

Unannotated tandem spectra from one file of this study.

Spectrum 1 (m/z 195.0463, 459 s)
mass/charge,Relative [%]
149.0407,10
151.0565,100
